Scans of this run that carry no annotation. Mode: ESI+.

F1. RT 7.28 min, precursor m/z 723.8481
moz: [117.0868, 157.1009, 166.1259, 175.1312, 380.2482, 407.3017, 495.2715, 551.3218, 607.3921, 663.4536, 664.4496, 665.4634, 685.4376, 723.8458]
y: [129, 110, 267, 134, 157, 107, 210, 110, 436, 999, 315, 124, 110, 124]

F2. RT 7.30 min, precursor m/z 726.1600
moz: [117.0868, 175.1292, 233.1730, 325.2220, 439.2006, 551.3271, 552.3298, 607.3987, 608.4029, 663.4439, 664.4669, 685.4293, 686.4466, 726.1658]
y: [272, 228, 147, 147, 152, 186, 204, 267, 241, 358, 288, 243, 165, 999]

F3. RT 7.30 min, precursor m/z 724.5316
moz: [137.1031, 233.1741, 291.2136, 331.2056, 371.2501, 383.1458, 495.2729, 496.2667, 551.3321, 607.3878, 663.4521, 664.4613, 665.4606, 685.4449]
y: [197, 147, 126, 139, 128, 139, 390, 136, 303, 232, 999, 352, 213, 177]

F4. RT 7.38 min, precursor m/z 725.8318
moz: [115.0733, 166.1277, 233.1764, 247.8282, 439.2020, 607.3831, 607.4013, 621.4118, 663.4547, 664.4526, 685.4326, 723.8358, 724.1769, 725.8329]
y: [84, 49, 65, 53, 57, 49, 61, 60, 141, 48, 117, 90, 96, 999]

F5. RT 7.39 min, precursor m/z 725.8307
moz: [101.0943, 157.1173, 175.1304, 251.1887, 273.2120, 291.1718, 496.3246, 663.4481, 679.4572, 685.4392, 718.1866, 722.6371, 724.1912, 725.8298]
y: [60, 52, 62, 79, 58, 50, 49, 121, 62, 81, 56, 75, 67, 999]

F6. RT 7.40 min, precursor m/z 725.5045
moz: [99.0776, 157.1210, 159.1299, 175.1316, 446.7668, 447.3010, 469.3176, 495.2686, 563.3798, 568.1168, 664.4493, 685.4434, 723.5888, 725.5005]
y: [150, 63, 73, 115, 81, 94, 77, 69, 88, 69, 104, 73, 75, 999]

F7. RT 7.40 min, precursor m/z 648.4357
moz: [99.0775, 197.0883, 211.0447, 217.1038, 260.1460, 267.1765, 295.1955, 337.1046, 338.1101, 342.8825, 587.5417, 632.3394, 646.4181, 646.5503]
y: [66, 70, 62, 70, 57, 70, 66, 999, 62, 57, 95, 59, 68, 68]

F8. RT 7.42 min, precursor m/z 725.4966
moz: [175.1127, 175.1312, 248.1753, 302.2070, 383.1519, 438.2793, 505.3338, 551.3121, 555.2679, 664.4634, 704.7004, 722.5350, 723.5895, 725.5043]
y: [102, 99, 127, 124, 116, 105, 97, 99, 97, 149, 110, 127, 171, 999]

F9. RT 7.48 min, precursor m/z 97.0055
moz: [88.0020, 97.0047]
y: [879, 999]

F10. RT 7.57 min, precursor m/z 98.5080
moz: [77.9930, 87.0002, 89.9326, 90.9428, 96.0044]
y: [60, 999, 42, 74, 707]

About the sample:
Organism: Homo sapiens
Instrument: maXis
Study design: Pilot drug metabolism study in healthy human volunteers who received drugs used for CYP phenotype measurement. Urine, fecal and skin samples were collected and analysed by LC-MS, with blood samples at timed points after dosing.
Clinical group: healthy
Material: skin
Study: DrugMetabolism
Tags: fecal, urine, skin, healthy subjects, drug metabolism
